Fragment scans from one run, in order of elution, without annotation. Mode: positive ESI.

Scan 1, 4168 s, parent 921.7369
       m/z      Abund
  253.2863         29
  287.2155         44
  294.0511         52
  305.2420         24
  311.2289         43
  312.2309         64
  340.2785         24
  381.4117         24
  386.4519         26
  407.4107         73
  424.6944         35
  451.4242         23
  479.4958         88
  486.4995         21
  507.5807         55
  508.6170         24
  563.5933         60
  575.4940        679
  576.5352        999
  577.3947         37
  599.5864         22
  621.4861         36
  622.5939        203
  637.2236         29
  639.4247         25
  642.7529         24
  648.6265         27
  650.6411        125
  767.7532         26
  834.4987         62
  836.6246         82
  861.4016         50
  890.9460         23
  903.7849        104
  904.8329        471
  905.6152         25

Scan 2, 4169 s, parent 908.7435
       m/z      Abund
  280.2215         88
  287.8396        102
  292.3205        119
  337.3574        106
  377.6691         81
  405.0879        113
  431.2632        146
  468.4433        191
  485.3289         69
  511.4120        103
  525.3846         79
  588.6067        100
  625.6622        109
  627.5256        176
  648.4486        153
  652.4413        164
  654.0211         77
  656.3037        192
  684.2662         83
  698.6648        195
  768.8904        125
  785.7153        102
  800.9932        285
  821.5079        502
  824.2261        234
  834.7822         81
  836.7416         84
  846.8866        130
  852.2983        252
  866.0596         65
  866.6772        142
  881.3607        101
  889.6140        269
  890.9718        999
  891.9818        248

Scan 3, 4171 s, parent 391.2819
       m/z      Abund
   71.1008        119
  148.9681        815
  167.1071        188
  195.1207         33
  201.0650         16
  205.2057         16
  251.2294         27
  258.9439         11
  261.1223        241
  275.1644         32
  279.1406        999
  281.1926         20
  291.2299         18
  293.2953         25
  331.2311         71
  373.3804         86

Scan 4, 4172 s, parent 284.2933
       m/z      Abund
   71.0150         29
  102.1102        188
  116.1583         17
  124.1246         80
  128.0294        111
  137.1089         31
  138.1612         19
  144.0787         69
  163.2130         37
  172.0956         58
  176.8856         49
  185.1789         80
  200.2484         32
  225.0241         70
  227.2415         98
  238.1519         49
  248.2625        267
  266.2654        999
  267.2706        276
  268.2616         28

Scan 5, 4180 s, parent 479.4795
       m/z      Abund
  153.0965         15
  167.0702         13
  181.1504         13
  195.1185         10
  205.1405         11
  209.2400         11
  213.2259         15
  223.1411         14
  237.2311         14
  241.1833         14
  251.1842         16
  265.2346         21
  279.3002         12
  293.3239         19
  307.2574         16
  321.3147         12
  335.3069         14
  405.4219        161
  406.3730         11
  407.3887         40
  425.4019        999
  426.3842         99
  461.2973         40
  462.3443         24
  479.4864        296

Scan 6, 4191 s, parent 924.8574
       m/z      Abund
  313.3134         25
  327.2549         16
  351.2745         15
  456.3362         11
  480.4382         10
  508.4708         14
  597.5032         55
  598.5085         18
  599.5466         74
  621.5807        999
  622.5709        241
  627.5503         20
  642.4658         11
  643.3134         35
  645.5087         75
  647.5481         15
  651.6170         11
  652.6096         15
  669.4919        429
  670.5389        172
  731.6040         14
  783.6655         13
  824.0364         12
  837.8689         31
  838.8091         12
  840.7203         33
  862.6138         12
  865.8743         70
  869.0355         12
  879.9358         15
  881.7209         11
  889.9443         16
  893.8237         13
  907.0399         23
  907.9648        101
  908.8898         58

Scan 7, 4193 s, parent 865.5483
       m/z      Abund
  235.1576         17
  291.2856         13
  315.0686         12
  333.2742         10
  340.0777        115
  361.2182         13
  403.4575         14
  421.4930         11
  443.4752         12
  473.5484        530
  490.4634         38
  491.5619        999
  492.4247         16
  543.2610         19
  557.5654         10
  582.9941         12
  591.6355         13
  597.3167         20
  624.6343         11
  680.6042         19
  695.7323         17
  745.8226         10
  827.8138         17
  829.7742         11
  846.3674         18
  847.9883        107
  848.6191        128

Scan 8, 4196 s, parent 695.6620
       m/z      Abund
  193.1916         94
  226.0576        114
  227.1703         98
  311.2475        832
  321.3500        142
  327.3904        171
  346.2520        175
  348.0981        102
  355.4404        117
  400.1039        175
  415.2435         94
  431.2791        103
  434.3497         79
  472.1897         97
  548.4164         88
  554.5429        104
  594.4539        100
  595.4428         88
  598.0893        385
  598.8215        176
  613.7195        127
  614.6195        118
  636.5802        155
  638.8753        397
  639.6714        147
  640.3758        219
  647.4512        123
  653.5428        132
  654.5342        168
  658.4864        107
  660.3088         77
  668.2017        180
  676.7339        212
  678.4268        999
  679.5594        101
  680.2892        183

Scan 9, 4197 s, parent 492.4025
       m/z      Abund
  165.0397         35
  208.1021        155
  224.0544        146
  239.9438        144
  250.1884         88
  270.1815        203
  316.0244         88
  383.2771        157
  403.2452        513
  403.9571        318
  407.9002        144
  428.7743         88
  432.3452        456
  433.2986        101
  434.3954        129
  449.0384         96
  453.5244         83
  456.4903        132
  470.7777        326
  474.5263        999
  475.3916        339
  490.1091         77

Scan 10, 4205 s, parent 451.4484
       m/z      Abund
   97.1129         18
  125.1675         18
  135.0375         11
  153.1552         15
  181.1446         23
  185.1042         10
  191.0600         11
  193.1785         12
  195.1824         11
  199.1286         15
  201.1299         23
  227.2519         25
  237.0662         12
  241.2784         11
  251.2289         20
  255.2240         18
  303.2995         25
  349.3241         14
  359.2992         43
  361.2250         45
  377.4451        168
  378.4308         27
  379.4278         64
  390.9052         13
  394.4258         12
  397.4172        999
  401.4766         12
  405.3247         16
  409.3141         13
  419.4144         10
  421.2836         21
  433.3911        191
  434.4927         76

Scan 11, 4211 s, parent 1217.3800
       m/z      Abund
  281.2766        254
  312.2657        169
  368.3616        332
  370.1227        349
  424.1891        254
  612.7225        238
  613.6659        242
  617.4200        209
  639.5981        332
  641.7853        219
  756.5270        352
  854.0251        142
  900.8770        156
  948.0424        147
  983.0396        205
 1034.8322        198
 1035.7794        160
 1056.8771        188
 1074.0450        176
 1081.9839        197
 1092.9723        154
 1094.6293        187
 1107.9192        227
 1130.0653        199
 1131.2122        145
 1138.3157        476
 1158.2115        239
 1159.0607        181
 1160.3468        376
 1170.3529        229
 1171.2305        212
 1176.2306        144
 1181.9832        507
 1200.3354        999
 1201.2521        816
 1209.3966        345

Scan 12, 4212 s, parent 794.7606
       m/z      Abund
  184.0709         51
  221.8359         41
  252.2681        113
  264.2676        999
  265.2733         66
  282.2794        100
  325.1629         42
  351.7848         40
  359.9760         42
  380.3884         75
  390.2726         49
  412.4125         47
  474.2047         39
  521.4572         45
  574.3137         43
  616.6291         42
  632.6133         48
  683.1656         37
  686.1038         45
  776.7838        270

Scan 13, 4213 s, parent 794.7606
       m/z      Abund
  264.3158        370
  399.4901         18
  474.3119         37
  602.5214         58
  612.4263         31
  614.7704        999
  615.7170         14
  616.5992         61
  631.7520         81
  632.8625        218
  634.4258         90
  680.8497         29
  727.0830         78
  730.6765         35
  753.0162         75
  758.6580        151
  765.9369         24
  767.2092         31
  776.8904        159
  777.9845         44

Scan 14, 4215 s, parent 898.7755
       m/z      Abund
  293.2558         15
  294.2550         16
  311.2350         33
  312.3025         32
  313.2521         22
  314.2776         17
  551.5950        256
  552.5842        647
  553.5526        601
  554.3452         11
  599.5679        299
  601.6029        351
  603.6074         40
  623.6265         28
  624.5591        126
  625.5918        148
  863.7848         61
  880.7908         23
  881.8190        999
  882.8627         18

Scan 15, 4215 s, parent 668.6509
       m/z      Abund
  211.0754         21
  227.1709         93
  267.0904         41
  328.1160         52
  383.2633        131
  396.3412         91
  415.0470         19
  455.3153        134
  480.4663         25
  534.3414         32
  535.2863         18
  584.3193         92
  650.6756        119
  652.4426         51
  660.1317         71
  668.6605        999

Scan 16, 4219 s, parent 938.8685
       m/z      Abund
  210.1466        170
  235.1647        235
  415.3447        219
  432.3053        272
  502.3525        162
  517.4994        259
  547.2708        281
  554.4630        383
  559.4988        173
  573.4707        215
  594.3257        202
  613.3285        292
  630.5690        261
  638.3582        121
  646.7753        143
  651.7075        232
  685.9296        588
  687.2628        119
  754.3405        322
  850.0551        107
  863.0403        602
  880.0984        660
  881.1173        370
  891.9351        394
  919.9128        435
  920.7512        999
  921.6428        357
  929.8171        497

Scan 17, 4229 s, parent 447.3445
       m/z      Abund
   85.0790         88
  141.0684        669
  149.0525         40
  167.0340         14
  195.1603         11
  229.1062         20
  237.2510         18
  289.1259        999
  307.1531        298
  309.1675         15
  315.2117         17
  355.3660         14
  357.1577         23
  365.3150         18
  383.3821         24
  387.2586         16
  391.4470         13
  429.4739        102

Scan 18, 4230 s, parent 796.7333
       m/z      Abund
  206.0385          9
  264.1812         14
  272.2762         16
  351.3748         15
  357.4127         46
  370.4438         18
  394.3799         12
  412.3182         16
  423.2773         12
  431.1682          6
  444.2172         22
  476.4400          5
  482.8057         17
  523.4044          8
  524.5803         23
  536.5353         47
  540.3303          8
  591.7897         21
  594.4421         29
  611.7161         26
  616.6052        208
  634.7515         62
  640.4614         49
  655.8126         18
  695.7546         24
  713.6375         25
  726.8707         21
  737.8894         45
  753.4847        141
  760.8914         32
  762.2108         34
  778.4180         39
  779.7133        166
  787.3461         36
  796.7267        999

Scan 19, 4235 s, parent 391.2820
       m/z      Abund
  113.0849        321
  148.9465        902
  166.9663        136
  258.9585         15
  260.2567         30
  261.0709        208
  278.0004         11
  279.0996        999
  373.4085         42

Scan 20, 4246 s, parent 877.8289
       m/z      Abund
  313.2596         21
  327.1969         30
  551.5239         15
  573.5571        410
  574.5322         83
  576.6123         23
  577.5614         42
  579.4633         29
  580.6465         21
  593.6024         13
  597.4880         23
  599.5380         15
  603.6343        112
  604.4697         23
  621.4906        999
  622.5505        137
  649.6182         13
  657.4987         13
  754.7551         13
  767.3380         15
  787.7535         29
  817.7216         22
  834.5099         16
  859.8698         53
  860.8656         98

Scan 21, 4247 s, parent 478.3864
       m/z      Abund
  111.0805         58
  150.9696         75
  163.9495         97
  177.1334         60
  185.1326         86
  201.1903         90
  211.9639         92
  220.9034         53
  261.2740        169
  275.2961         96
  309.2159         88
  318.9079         65
  335.0825         58
  337.2533         53
  348.1326         97
  380.3305         71
  385.2286         97
  390.1526         69
  391.3395        166
  392.3573         97
  396.1297        190
  400.3257         79
  405.3185         57
  408.4197         61
  412.2723         71
  415.2260        123
  418.2828        321
  419.4529         82
  420.3585        166
  421.3026        105
  433.4373         70
  436.1902         74
  443.4107        183
  459.5344        183
  460.5107        999
  461.3514        821

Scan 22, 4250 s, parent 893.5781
       m/z      Abund
  305.2921         22
  340.0496        266
  347.2686         33
  419.4704         29
  491.3907         24
  499.7160         23
  501.6107        956
  510.6688         32
  519.5717        999
  533.3579         27
  536.7789         25
  547.5234         26
  551.0396         30
  560.3521         24
  563.6370         33
  564.6892         31
  583.2998         29
  609.3580         23
  615.5541         22
  633.7725         31
  636.7874         29
  637.5430         37
  638.3857         26
  661.3687         22
  665.7113         23
  751.9680         23
  761.6624         24
  794.7933         24
  798.3116         24
  808.7024        123
  845.7532         24
  855.8282         28
  857.3501         28
  861.6301         22
  875.3643        184
  876.6603        206

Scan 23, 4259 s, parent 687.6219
       m/z      Abund
  422.4991        636
  423.4609        783
  669.7413        999
  670.7231        360

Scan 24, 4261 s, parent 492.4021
       m/z      Abund
  128.1228        221
  137.1811         95
  167.8983         74
  175.0527         84
  179.1886        206
  192.1122         59
  224.9644         85
  239.1569         71
  270.3217        397
  291.2733        106
  292.1300        219
  308.2609        219
  323.3161         69
  336.1844        194
  346.2980        168
  348.2679        394
  381.1929        265
  387.3106        152
  394.3474        179
  395.2723        164
  403.1817        482
  404.2547        371
  409.1817         58
  428.9194        275
  430.2276         92
  432.3416        128
  434.1612        182
  437.4196        704
  447.2805        203
  450.0810        395
  456.2018        560
  462.4890        301
  473.7267        431
  474.7604        999
  475.4091        381
  482.2153        203

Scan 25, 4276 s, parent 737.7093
       m/z      Abund
  111.1178         45
  141.9246         43
  181.0826         55
  184.0725        999
  185.0763        305
  186.0766        282
  191.0511         47
  228.9980         45
  306.3379         38
  657.0991         48

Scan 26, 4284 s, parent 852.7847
       m/z      Abund
  550.6585         30
  551.5944        216
  552.5482        605
  553.5321        611
  577.5304        225
  578.5537        837
  579.5380        999
  580.5754         38
  581.6049         26
  607.6082         12
  834.8779         20
  835.7903        212
  852.7969         53

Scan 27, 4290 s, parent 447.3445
       m/z      Abund
   99.0902        151
  141.1158        627
  149.0145         55
  288.1698         74
  289.1442        999
  293.3386         13
  307.2316        261
  391.2141         14
  429.4489         46
  430.3688         28

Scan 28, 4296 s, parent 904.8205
       m/z      Abund
  264.2394         14
  341.3981         25
  465.8125         30
  479.5540         19
  516.4364         11
  522.5648         12
  576.5924         32
  577.4497         59
  578.6505         96
  579.6494         79
  580.5806         48
  581.7091         60
  592.5098         13
  601.5912        171
  602.6378        140
  603.5682        450
  604.5431        999
  605.5785        995
  606.5273        101
  607.5677        127
  621.5774        103
  630.6362         88
  631.6735         85
  633.8436         54
  649.6044        104
  661.6223         20
  759.5021         11
  773.7583         12
  845.0752         16
  857.7123         15
  869.3744         11
  869.9985         47
  875.2261         11
  878.9781         21
  886.5354         56
  887.7808        542

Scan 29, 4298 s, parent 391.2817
       m/z      Abund
   71.0885         67
  113.0631        310
  148.9836        881
  167.0074        174
  261.0095        218
  279.0847        999
  373.3337         23

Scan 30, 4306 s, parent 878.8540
       m/z      Abund
  283.2029         32
  395.4774         72
  411.3824         25
  423.5113        178
  424.1869         43
  465.5414         47
  479.4893         69
  493.4648        232
  507.3286         28
  521.6958        108
  524.5465         29
  536.1134         30
  549.5074         70
  551.6847         82
  552.9346         75
  575.6683         54
  576.7712        172
  577.6169        226
  578.6035        268
  579.6262        579
  580.6036        171
  581.6475        179
  591.5722         45
  604.7159        222
  605.6453        200
  606.8372        180
  607.6676        144
  619.6091         31
  622.6289         27
  633.7649         53
  695.4700         27
  830.5673         24
  843.9061         39
  860.9817        154
  861.8639        414
  878.8422        999

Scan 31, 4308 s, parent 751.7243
       m/z      Abund
  325.2519        131
  365.4255        195
  390.3120        202
  391.1071        145
  392.3206        146
  396.3813        159
  415.5086        196
  437.5024        213
  438.3905        108
  470.4199        156
  483.5564        107
  508.5606        288
  513.4314        136
  527.6785        198
  535.2741        105
  559.3436        166
  561.4043        140
  567.4333        167
  583.3860        136
  599.5934        134
  623.3945        129
  633.4109        121
  653.6344        999
  655.6339        138
  677.5452        148
  691.7235        109
  692.4531        134
  706.2125        117
  708.6536        283
  715.1434        113
  716.0242        157
  721.4539        141
  724.5182        121
  727.9529        358
  733.1425        675
  733.8365        539

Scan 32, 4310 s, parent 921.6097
       m/z      Abund
  110.0660        848
  188.9202        798
  215.0439        880
  222.9191        999
  258.0085        856
  272.2132        950
  345.6915        918
  768.8875        962

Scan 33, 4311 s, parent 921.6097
       m/z      Abund
  208.9767        183
  343.2255        178
  382.4125        236
  383.2756        214
  423.3221        232
  438.3389        181
  484.4576        161
  519.2670        195
  552.6005        340
  611.4454        159
  622.6217        228
  623.7295        195
  625.7616        330
  627.7017        175
  636.4968        213
  641.6642        228
  653.7211        172
  655.5464        144
  669.5968        282
  673.7728        213
  679.8875        151
  733.6506        211
  763.7188        482
  773.5281        196
  792.0531        177
  808.9541        161
  823.9255        283
  831.9067        180
  836.4535        341
  850.0521        164
  861.8693        346
  885.0574        261
  885.8518        181
  889.5872        518
  903.0721        808
  903.9077        999

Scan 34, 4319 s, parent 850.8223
       m/z      Abund
  159.9704        154
  215.9579        198
  245.8926        153
  293.7704        166
  315.9948        165
  328.9093        186
  387.4551        159
  395.1933        147
  400.9941        403
  551.5020        559
  569.8188        175
  577.5173        999
  674.9391        309
  769.4382        162

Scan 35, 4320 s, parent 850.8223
       m/z      Abund
  216.0696         25
  217.2020         35
  349.0084         23
  426.0455         22
  489.5149         50
  512.4943         27
  551.5992        384
  553.6223         30
  566.3042         21
  570.5161         35
  577.5983        999
  578.5695         31
  579.4885         28
  591.4451         35
  605.7549         24
  608.8394         29
  662.5228         37
  672.7717         28
  690.4865         35
  717.7163         26
  718.4757         41
  726.7235         61
  728.9723         22
  732.2230         27
  767.7496         49
  790.7094         31
  791.6094         35
  792.8173         55
  809.3567         25
  814.8041         40
  815.9591         65
  819.0234         23
  827.2764         41
  832.7981        427
  833.8715         44
  835.2922         21

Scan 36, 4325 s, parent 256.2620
       m/z      Abund
   74.0312         41
  111.9792         41
  116.0262         65
  121.0823         34
  123.0238         31
  128.1088         37
  140.1762         84
  142.0216         45
  144.0449         55
  149.0242         44
  150.1615         51
  157.1844         22
  158.0845        110
  167.9494         38
  169.1635         37
  170.1076         50
  171.9726         22
  174.0493         17
  181.0667         34
  186.2341         32
  196.1807        220
  198.0655        214
  200.2435         46
  203.0766         18
  209.1104         97
  210.1335        118
  212.1605         32
  220.2676         31
  221.0828         39
  228.0405         27
  237.0345         55
  238.1478        929
  239.1412        577
  256.2607        999

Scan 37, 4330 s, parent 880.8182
       m/z      Abund
  551.5720         48
  552.5796         92
  553.5417        104
  577.6245        163
  578.5758        742
  579.5956        999
  580.6101        787
  581.5988        825
  605.6082        139
  606.6083        521
  607.5918        607
  608.6039         18
  793.4454         35
  863.0801         45
  863.8566        212

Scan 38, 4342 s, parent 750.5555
       m/z      Abund
  184.1155        903
  211.0069        124
  305.2031        451
  306.3802        204
  325.3062        187
  341.7351        257
  342.3517        483
  355.3884        574
  383.4579        749
  395.2232        388
  441.5159         87
  484.5176        265
  503.2699        336
  507.6503        238
  511.5224        552
  533.2991        428
  537.6892        310
  554.6029        428
  565.4292        208
  578.4842        333
  594.5995        543
  647.2458        541
  651.5397        488
  652.7020        999
  661.9445        241
  672.5243        514
  676.7155        942
  677.9353        172
  690.9805        424
  706.8323        793
  716.6433        289
  718.9196        263
  722.4227        216
  729.2166        337
  732.4285        999
  742.5040        367

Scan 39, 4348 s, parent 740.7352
       m/z      Abund
  297.2418        382
  298.3110        403
  299.2287        170
  311.3369        125
  312.3256        142
  325.3369        390
  326.3909        797
  327.2832        358
  340.3868        147
  341.2921        112
  353.3576        337
  354.4271        655
  355.3429        420
  367.3570        100
  368.4449        162
  369.3924        104
  382.3996        188
  396.3926        266
  397.3698        169
  410.4664        217
  411.3962        167
  423.3908        285
  424.4507        692
  425.4430        505
  438.4040        204
  439.5305        266
  451.5235        306
  452.4843        999
  453.4647        928
  465.5419        110
  479.5749        121
  481.5767        819
  495.5129        171
  599.5942        601
  722.9817        320
  723.8196        367

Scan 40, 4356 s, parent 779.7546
       m/z      Abund
  161.1599         11
  389.4419         11
  411.1173        999
  412.0338         83
  451.3333         32
  452.3763         17
  457.3060         11
  461.1646         12
  471.5444         16
  504.2038         19
  508.2617         29
  519.4934         12
  535.3766         27
  541.5028         12
  549.1079         25
  563.2993         16
  566.2615         17
  585.3354         18
  586.6025         29
  589.5663         38
  631.3726         11
  638.6285         55
  649.4697         21
  667.9382         14
  680.5770         18
  681.6967         17
  696.4923         20
  705.9032         24
  706.5635         30
  708.6085         12
  723.2559         27
  743.8523         12
  744.7668         17
  761.6349         98
  762.3309         12

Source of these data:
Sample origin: Mus musculus
Mass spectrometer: LTQ Orbitrap Velos
Strain: C57BL/6J
Method: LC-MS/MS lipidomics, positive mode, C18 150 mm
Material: brain cortex
Treatment: mock (PBS)
Extract: MPLEx chloroform/methanol, lipid phase
Time: 4 days
Data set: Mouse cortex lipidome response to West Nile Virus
